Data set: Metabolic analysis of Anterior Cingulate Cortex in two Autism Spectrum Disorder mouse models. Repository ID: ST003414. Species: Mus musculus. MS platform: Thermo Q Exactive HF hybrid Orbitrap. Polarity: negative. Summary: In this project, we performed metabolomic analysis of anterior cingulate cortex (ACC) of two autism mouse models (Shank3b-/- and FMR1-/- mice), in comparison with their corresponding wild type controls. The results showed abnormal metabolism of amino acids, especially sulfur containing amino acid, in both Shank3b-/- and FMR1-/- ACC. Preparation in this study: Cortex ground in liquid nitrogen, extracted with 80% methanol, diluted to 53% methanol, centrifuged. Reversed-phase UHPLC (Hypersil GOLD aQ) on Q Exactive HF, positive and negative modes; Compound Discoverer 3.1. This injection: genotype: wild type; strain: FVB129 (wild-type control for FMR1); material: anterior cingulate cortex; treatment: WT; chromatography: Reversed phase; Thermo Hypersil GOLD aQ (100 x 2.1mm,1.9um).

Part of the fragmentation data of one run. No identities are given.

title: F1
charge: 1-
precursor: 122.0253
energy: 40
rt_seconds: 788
peak_mz: [94.0299,122.0249,66.0349,97.9031,84.9096]
I: [9999,6865,2986,1748,1515]

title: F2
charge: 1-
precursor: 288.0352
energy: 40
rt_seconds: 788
peak_mz: [288.0347,142.9246,154.8581,113.1087]
I: [9999,1780,1022,864]

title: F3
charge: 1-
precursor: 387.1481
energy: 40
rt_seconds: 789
peak_mz: [116.9290,343.1418,387.1486,360.9092,114.1514,298.9282,353.3004,151.9642,54.0822]
I: [9999,3681,3606,2201,2199,2192,2190,2062,1857]

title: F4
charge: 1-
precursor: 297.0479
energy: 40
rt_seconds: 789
peak_mz: [297.0483,149.0097,264.9849,223.0286,116.9288]
I: [9999,6508,2746,877,782]

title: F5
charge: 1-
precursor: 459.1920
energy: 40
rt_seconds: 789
peak_mz: [154.9477,302.2996,81.0672]
I: [9999,5942,3667]

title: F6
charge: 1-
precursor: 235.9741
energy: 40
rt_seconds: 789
peak_mz: [59.0140,191.9847,235.9741,208.9515,60.0173]
I: [9999,751,435,239,206]

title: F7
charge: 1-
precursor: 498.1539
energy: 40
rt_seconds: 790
peak_mz: [456.1406,438.1331,414.1340,302.3030,457.6974,119.0783,184.1862]
I: [9999,4336,3022,2905,1988,1972,1948]

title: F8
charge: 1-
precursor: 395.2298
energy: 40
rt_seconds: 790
peak_mz: [59.0140,335.2079,302.2744,92.0034]
I: [9999,1276,804,767]

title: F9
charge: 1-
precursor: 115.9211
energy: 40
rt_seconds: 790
peak_mz: [115.9210,99.9261,100.9262]
I: [9999,3977,138]

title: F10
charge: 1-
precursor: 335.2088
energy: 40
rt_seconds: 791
peak_mz: [335.2088,303.1823,108.9965,287.1525,321.1934,134.9947,165.0054,79.9573,60.9756,90.9860,99.0416,172.9584]
I: [9999,6074,1932,1333,776,715,565,511,431,427,363,346]

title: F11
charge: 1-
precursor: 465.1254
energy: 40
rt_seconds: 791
peak_mz: [465.1227,116.9288,306.8120,184.0987]
I: [9999,7265,5244,4338]

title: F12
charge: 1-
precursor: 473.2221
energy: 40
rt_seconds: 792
peak_mz: [59.0140,219.1385,208.8336,66.8921]
I: [9999,7045,5849,5703]

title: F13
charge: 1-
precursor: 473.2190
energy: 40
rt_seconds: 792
peak_mz: [59.0141,313.6291,59.1086,125.7576,53.7827,148.3999,133.3673,270.2339,97.3700,199.4813,65.2620,54.1024,125.2925]
I: [9999,5234,5053,4960,4868,4785,4770,4758,4624,4460,4270,4189,4045]

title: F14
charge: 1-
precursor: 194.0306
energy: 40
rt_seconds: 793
peak_mz: [59.0139,130.0174,131.0143,172.9401]
I: [9999,6225,5021,4738]

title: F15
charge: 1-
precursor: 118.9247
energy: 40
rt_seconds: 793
peak_mz: [118.9246,101.9244,99.9261,102.9303,101.1366]
I: [9999,330,177,68,59]

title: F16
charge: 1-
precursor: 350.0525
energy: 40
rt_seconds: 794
peak_mz: [218.0318,302.2866,332.0392,214.7669,70.0535]
I: [9999,7695,5454,5141,4787]

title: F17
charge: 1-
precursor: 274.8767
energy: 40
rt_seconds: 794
peak_mz: [142.9253,130.0175,260.8625,242.8511,144.0333,131.0144,129.0212,257.0486,231.0520,82.9003,56.0589]
I: [9999,6118,4216,2863,2571,2162,1820,1323,1294,788,651]

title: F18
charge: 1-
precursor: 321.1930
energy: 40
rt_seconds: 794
peak_mz: [321.1928,76.9703,303.1822,150.9893,94.9809,287.1506,305.1617,134.9942,74.9911,152.9685,136.9729,149.0100,93.0015,304.1847]
I: [9999,4560,4050,882,879,695,641,428,403,349,270,207,189,161]

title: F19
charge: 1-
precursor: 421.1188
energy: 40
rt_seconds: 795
peak_mz: [421.1181,261.9451,302.3022,99.9266,73.9739,237.8706]
I: [9999,2673,2135,2040,1587,1432]

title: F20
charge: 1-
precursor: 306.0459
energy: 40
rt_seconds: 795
peak_mz: [288.0354,174.0242,175.0211,131.0143,306.0457,130.0181,302.2906,289.0299,244.0265,156.8123,192.7711]
I: [9999,8788,7167,2700,2320,1604,1210,1061,825,609,579]

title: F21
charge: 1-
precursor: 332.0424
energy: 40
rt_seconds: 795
peak_mz: [142.9258,332.0422,302.2789,314.0310,176.1397,117.9425,83.9991,220.9905,99.1137]
I: [9999,9979,9931,6650,3357,3051,2937,2932,2863]

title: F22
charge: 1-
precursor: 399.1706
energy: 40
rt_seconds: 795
peak_mz: [154.9478,399.1704,172.9585,381.1584,383.1387]
I: [9999,882,799,242,202]

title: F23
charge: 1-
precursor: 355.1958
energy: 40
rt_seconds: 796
peak_mz: [355.1959,183.0124,301.2642,84.8884,130.1620]
I: [9999,3755,566,531,494]

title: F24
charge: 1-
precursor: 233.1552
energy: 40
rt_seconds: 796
peak_mz: [233.1549,142.9250]
I: [9999,185]

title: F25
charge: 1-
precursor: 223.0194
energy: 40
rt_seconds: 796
peak_mz: [223.0195,89.0025,179.0116,158.0225,136.8489]
I: [9999,1316,1184,878,872]

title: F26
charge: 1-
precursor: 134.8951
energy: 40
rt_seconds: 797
peak_mz: [134.8950,99.9262,117.9195,124.0430]
I: [9999,665,65,56]

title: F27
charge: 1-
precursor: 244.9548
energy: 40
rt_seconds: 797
peak_mz: [142.9252,244.9554,143.9258,170.9371]
I: [9999,5043,738,240]

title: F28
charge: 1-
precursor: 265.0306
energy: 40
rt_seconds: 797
peak_mz: [133.0095,265.0326,221.0233,131.0140,142.9258,247.0201,132.0137,101.1340,72.9331]
I: [9999,2859,2788,2143,906,703,624,417,370]

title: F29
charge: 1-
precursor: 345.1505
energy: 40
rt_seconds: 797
peak_mz: [142.9253,345.1505,301.1600,286.1368,271.1138,302.2686,101.1377,56.0076,161.8380]
I: [9999,7426,2949,2859,1171,1041,967,902,829]

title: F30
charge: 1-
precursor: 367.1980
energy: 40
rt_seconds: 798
peak_mz: [142.9249,252.9695,249.1166,139.9302]
I: [9999,7182,6996,6454]

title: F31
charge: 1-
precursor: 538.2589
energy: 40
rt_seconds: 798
peak_mz: [302.3072,538.2546,403.0019,341.2140,154.1893,149.1172,107.1329]
I: [9999,5258,3672,3437,3337,3088,2912]

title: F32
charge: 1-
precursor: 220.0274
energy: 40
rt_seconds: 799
peak_mz: [220.0271,89.0025,88.0060,143.9255,202.0168,202.8515,118.9266,176.0205,117.9283,142.9238,87.0065,73.0438,202.2407,141.9278]
I: [9999,869,468,343,289,237,202,187,170,152,149,138,130,122]

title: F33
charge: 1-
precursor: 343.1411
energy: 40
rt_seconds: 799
peak_mz: [343.1403,142.9250,177.9036,141.9287,99.9259,302.2981,115.9210,176.8962,194.9052,293.7603,258.8315]
I: [9999,4914,3982,3027,2663,1653,1557,1318,1232,1205,1004]

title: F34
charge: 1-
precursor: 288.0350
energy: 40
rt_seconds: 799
peak_mz: [288.0353,142.9262,172.9425,101.1320,153.1247]
I: [9999,1593,1067,1038,976]

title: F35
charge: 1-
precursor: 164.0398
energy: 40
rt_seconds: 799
peak_mz: [144.0334,119.9249,118.9254,117.9292]
I: [9999,7807,2693,2575]

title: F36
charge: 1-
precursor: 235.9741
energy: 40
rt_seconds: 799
peak_mz: [59.0140,191.9846,235.9741,208.9516,60.0174]
I: [9999,765,533,345,223]

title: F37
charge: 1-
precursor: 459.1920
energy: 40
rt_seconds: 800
peak_mz: [154.9484,399.1711,393.2617,102.0556,137.0371,302.2797,223.7795,271.6980,146.0428]
I: [9999,3991,3803,3401,3169,3047,3034,2932,2624]

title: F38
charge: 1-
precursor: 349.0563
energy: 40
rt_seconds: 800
peak_mz: [218.0326,217.0363,338.8572,180.0707,273.0505]
I: [9999,6669,6113,5703,5390]

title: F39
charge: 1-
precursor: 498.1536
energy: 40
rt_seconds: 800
peak_mz: [456.1460,438.1299,382.1257,409.7401]
I: [9999,5893,2046,2027]

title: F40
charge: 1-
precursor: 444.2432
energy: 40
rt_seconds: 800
peak_mz: [444.2441,79.2416,89.1807,83.3148,62.8218,116.1861,80.2055,225.2123,53.2816]
I: [9999,3069,2859,2695,2641,2619,2551,2496,2491]

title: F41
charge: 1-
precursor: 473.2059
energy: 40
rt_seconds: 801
peak_mz: [104.7680,168.9640,55.5363,52.8542]
I: [9999,9657,9477,8940]

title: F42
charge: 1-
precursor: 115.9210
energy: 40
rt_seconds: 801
peak_mz: [115.9210,99.9261,100.9262]
I: [9999,3974,117]

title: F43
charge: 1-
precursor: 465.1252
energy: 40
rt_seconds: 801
peak_mz: [116.9288,465.1249,302.2790,421.1189,155.0812,121.1262,131.1419,101.0782]
I: [9999,9540,5776,5229,4292,3703,3571,3510]

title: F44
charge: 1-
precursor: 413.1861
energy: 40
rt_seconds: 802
peak_mz: [168.9634,154.9482,413.1833,186.9746]
I: [9999,2632,955,649]

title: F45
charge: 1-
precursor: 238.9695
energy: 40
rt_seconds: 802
peak_mz: [59.0141,116.9291,223.0281,194.9053]
I: [9999,1289,1206,1039]

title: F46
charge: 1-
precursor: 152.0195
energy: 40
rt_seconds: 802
peak_mz: [132.0134,133.0093,152.0192,149.1077,136.0383,132.8465]
I: [9999,4306,1258,864,770,720]

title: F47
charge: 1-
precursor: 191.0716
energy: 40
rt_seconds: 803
peak_mz: [59.0140,148.9392,159.0455,157.1339]
I: [9999,4299,3774,1417]

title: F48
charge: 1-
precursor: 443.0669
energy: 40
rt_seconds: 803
peak_mz: [177.9041,59.0982,215.4682,108.2883,110.5616,163.4823,76.4598,69.1985,109.1689,272.3365,203.6872,161.3396,187.3365,186.3904]
I: [9999,5551,5341,5322,5268,5195,5131,4902,4902,4748,4636,4626,4616,4543]

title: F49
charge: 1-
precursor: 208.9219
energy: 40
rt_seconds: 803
peak_mz: [178.9111,208.9219,177.9035]
I: [9999,2519,1455]

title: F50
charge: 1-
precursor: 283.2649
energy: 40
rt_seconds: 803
peak_mz: [283.2646,183.0130]
I: [9999,247]

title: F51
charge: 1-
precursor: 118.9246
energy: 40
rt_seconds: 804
peak_mz: [118.9246,101.9243,99.9259,102.9308,99.9334,100.9263]
I: [9999,370,195,90,54,54]

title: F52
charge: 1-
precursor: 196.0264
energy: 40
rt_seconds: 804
peak_mz: [132.0136,133.0096,176.0203,65.0016,178.0166]
I: [9999,7455,7182,4492,3576]

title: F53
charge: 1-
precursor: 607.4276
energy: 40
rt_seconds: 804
peak_mz: [59.0141,591.2523,302.2976,233.7761,83.0502]
I: [9999,5351,5244,4980,4270]

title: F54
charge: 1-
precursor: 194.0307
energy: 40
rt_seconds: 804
peak_mz: [59.0140,130.0182,101.1290,122.9645]
I: [9999,9513,7614,6302]

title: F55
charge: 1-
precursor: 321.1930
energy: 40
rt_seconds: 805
peak_mz: [321.1928,303.1822,76.9703,94.9809,150.9892,287.1511,305.1613,74.9910,134.9940,152.9685,136.9734,93.0016,304.1831,149.0097]
I: [9999,4643,4477,933,854,629,589,455,386,382,276,207,184,177]

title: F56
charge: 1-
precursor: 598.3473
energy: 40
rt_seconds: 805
peak_mz: [128.0361,302.2759,598.3414,199.0735,559.5662,164.0262,302.3081,245.8695,211.2078,88.0402,381.3229,149.1174,111.0853]
I: [9999,8886,8393,8017,7201,6132,6122,5864,5776,5468,5449,5400,5234]

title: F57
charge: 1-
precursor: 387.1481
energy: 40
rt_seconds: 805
peak_mz: [116.9287,387.1473,343.1404,310.7688,361.7855]
I: [9999,4489,3742,1495,1490]

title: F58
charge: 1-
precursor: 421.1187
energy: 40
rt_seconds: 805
peak_mz: [421.1195,251.9225,302.2825,237.8702,236.8630,234.9192,266.1608,233.9993]
I: [9999,3047,2298,2291,2201,1710,1703,1288]

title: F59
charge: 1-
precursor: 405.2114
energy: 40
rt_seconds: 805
peak_mz: [133.1080,351.5644,127.2898,90.1836,152.0573,170.1964,55.5737,95.8149]
I: [9999,9838,9628,9433,9296,9193,8739,8437]

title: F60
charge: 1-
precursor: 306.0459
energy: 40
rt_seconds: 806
peak_mz: [288.0353,174.0245,175.0204,131.0136,306.0453,130.0174,244.0282,262.0377,302.3007,178.2137,245.0243,274.2788,125.1683]
I: [9999,8803,7084,3410,2293,1401,1360,956,867,725,665,570,566]

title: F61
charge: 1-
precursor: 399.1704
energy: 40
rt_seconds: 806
peak_mz: [154.9478,399.1693,172.9581,381.1638,302.2892]
I: [9999,917,752,271,242]

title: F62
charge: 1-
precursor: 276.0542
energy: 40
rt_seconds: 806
peak_mz: [131.0141,130.0175,276.0554,232.0467,145.0296,144.0332,142.9252,143.9244,58.0300,233.0435,261.8633,101.1281,202.9324,132.0136]
I: [9999,8324,4453,3737,3562,2654,1910,1772,1223,1128,940,870,870,848]

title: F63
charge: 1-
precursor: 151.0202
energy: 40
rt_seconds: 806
peak_mz: [131.0141,132.0133,136.0170,118.8998,151.0208,60.9171]
I: [9999,2201,2048,979,593,534]

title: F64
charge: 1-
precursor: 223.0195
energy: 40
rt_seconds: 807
peak_mz: [223.0207,179.0125,89.0027,88.0210,112.9659,78.0096,192.8568]
I: [9999,2013,1618,1011,998,991,978]

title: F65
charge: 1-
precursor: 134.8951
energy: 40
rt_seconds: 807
peak_mz: [134.8950,99.9262,58.0596]
I: [9999,591,61]

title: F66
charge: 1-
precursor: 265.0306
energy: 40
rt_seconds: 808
peak_mz: [133.0096,221.0235,265.0309,131.0141,247.0211,142.9253,96.9605,50.9937,130.8960]
I: [9999,2563,2307,1981,1023,825,476,372,363]

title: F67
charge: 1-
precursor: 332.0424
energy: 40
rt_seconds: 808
peak_mz: [302.2804,332.0431,142.9252,314.0309,302.3168,288.0377,290.0537,295.8271,62.0128,58.9309,292.8899]
I: [9999,7568,7035,6655,5000,3608,3174,2776,2700,2597,2353]

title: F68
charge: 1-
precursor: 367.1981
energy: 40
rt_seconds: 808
peak_mz: [80.9655,112.9376,241.2009]
I: [9999,4280,3710]

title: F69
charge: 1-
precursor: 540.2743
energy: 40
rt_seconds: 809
peak_mz: [302.2881,343.2301,78.9593,540.2758,196.0380,209.2472]
I: [9999,7870,6952,6181,4721,4519]

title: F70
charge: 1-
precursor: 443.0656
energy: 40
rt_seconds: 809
peak_mz: [443.0631,99.9262,404.0104,101.1390,93.9515]
I: [9999,7310,5826,5750,4701]

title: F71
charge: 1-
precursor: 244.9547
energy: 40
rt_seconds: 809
peak_mz: [142.9253,244.9554,143.9255,144.9243,126.9306]
I: [9999,5380,1119,230,201]

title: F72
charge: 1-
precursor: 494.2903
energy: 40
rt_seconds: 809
peak_mz: [297.2434,494.2898,302.2843,200.8606,209.2464,101.1305,237.9684,144.8572,75.8790]
I: [9999,5864,4282,3779,2983,2524,2328,2257,2178]

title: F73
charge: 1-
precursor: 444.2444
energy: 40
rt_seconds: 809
peak_mz: [444.2468,302.3015,102.9553,175.0660,58.9539,267.9670,418.8707,130.0570,78.0240]
I: [9999,3374,2241,2228,2209,2091,2023,1983,1860]

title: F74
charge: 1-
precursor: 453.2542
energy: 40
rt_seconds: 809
peak_mz: [59.0141,302.2910,76.9948,155.8696]
I: [9999,5971,4665,4301]

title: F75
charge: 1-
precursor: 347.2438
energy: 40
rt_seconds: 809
peak_mz: [290.8385,172.9340,101.1284,342.0685]
I: [9999,9145,8012,7333]

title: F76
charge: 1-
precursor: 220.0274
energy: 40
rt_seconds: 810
peak_mz: [220.0272,89.0027,88.0058,143.9250,202.8516,117.9288,202.0168,169.0667,73.9966,87.0075]
I: [9999,982,540,327,225,199,195,146,141,139]

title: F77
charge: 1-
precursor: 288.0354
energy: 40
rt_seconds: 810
peak_mz: [288.0359,142.9254,64.9214,73.9487]
I: [9999,2142,958,951]

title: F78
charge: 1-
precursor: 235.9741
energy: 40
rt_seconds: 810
peak_mz: [59.0140,191.9845,235.9742,208.9508]
I: [9999,699,500,277]

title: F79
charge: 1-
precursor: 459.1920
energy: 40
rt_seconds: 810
peak_mz: [154.9479,399.1732,201.7996,214.9159,178.9388]
I: [9999,3235,1666,1521,1216]

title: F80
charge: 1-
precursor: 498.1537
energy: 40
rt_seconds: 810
peak_mz: [456.1414,438.1335,302.2863,414.1288,140.8613,362.3104,287.9307,171.2112,358.1136,149.1049,134.1030,70.9113]
I: [9999,5273,2663,2132,2020,1927,1797,1752,1642,1604,1553,1445]

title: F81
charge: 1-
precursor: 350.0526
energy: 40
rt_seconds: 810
peak_mz: [218.0315,184.0624,302.2898,230.3271,54.5692,86.1841,51.2827]
I: [9999,6332,5649,5371,5131,5000,4611]

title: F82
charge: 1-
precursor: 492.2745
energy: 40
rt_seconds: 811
peak_mz: [295.2294,302.2787,302.3128,275.8257,389.8112,404.3931,115.1093]
I: [9999,4414,2666,2595,2414,2292,2208]

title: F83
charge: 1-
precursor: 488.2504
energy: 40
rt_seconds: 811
peak_mz: [488.2470,320.9234,73.0655,340.1705,445.1070,108.1437,67.0110]
I: [9999,5654,5034,4975,4633,4133,4077]

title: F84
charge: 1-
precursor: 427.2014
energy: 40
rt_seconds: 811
peak_mz: [182.9792,168.9639,74.1048,116.9098,303.9933,55.0548,220.0620]
I: [9999,5654,2856,2303,2246,2224,2169]

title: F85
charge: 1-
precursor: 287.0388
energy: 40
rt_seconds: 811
peak_mz: [287.0397,142.9250,78.0421,101.1344,85.1208]
I: [9999,2190,1494,1334,1318]

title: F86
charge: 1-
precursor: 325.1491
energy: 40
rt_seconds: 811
peak_mz: [325.1472,302.3036,261.1868,307.1383,129.8983,198.0051,111.8794,220.2038]
I: [9999,3322,1897,1714,870,826,770,767]

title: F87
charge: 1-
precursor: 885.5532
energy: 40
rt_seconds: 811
peak_mz: [302.2903,885.5450,465.9564,273.8671]
I: [9999,4736,2834,2668]

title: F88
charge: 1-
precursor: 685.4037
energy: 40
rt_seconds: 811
peak_mz: [302.2860,381.1592,537.2522,470.2521,153.9689,375.9671,529.8158]
I: [9999,3884,2956,2712,2661,2480,2334]

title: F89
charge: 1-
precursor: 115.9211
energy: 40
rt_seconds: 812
peak_mz: [115.9210,99.9261,100.9264]
I: [9999,3967,120]

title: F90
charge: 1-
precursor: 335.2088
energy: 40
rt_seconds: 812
peak_mz: [335.2086,303.1820,108.9965,287.1507,165.0049,321.1927,90.9860,134.9942,60.9752,304.1835,149.0100,319.1776,74.9908,161.0095]
I: [9999,5888,1808,861,763,713,676,561,395,366,297,271,260,255]

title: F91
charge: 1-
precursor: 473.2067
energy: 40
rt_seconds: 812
peak_mz: [110.9858,130.1266,168.9629,115.8985,59.0550,83.9048,89.9732]
I: [9999,9519,8823,8761,8229,7792,7682]
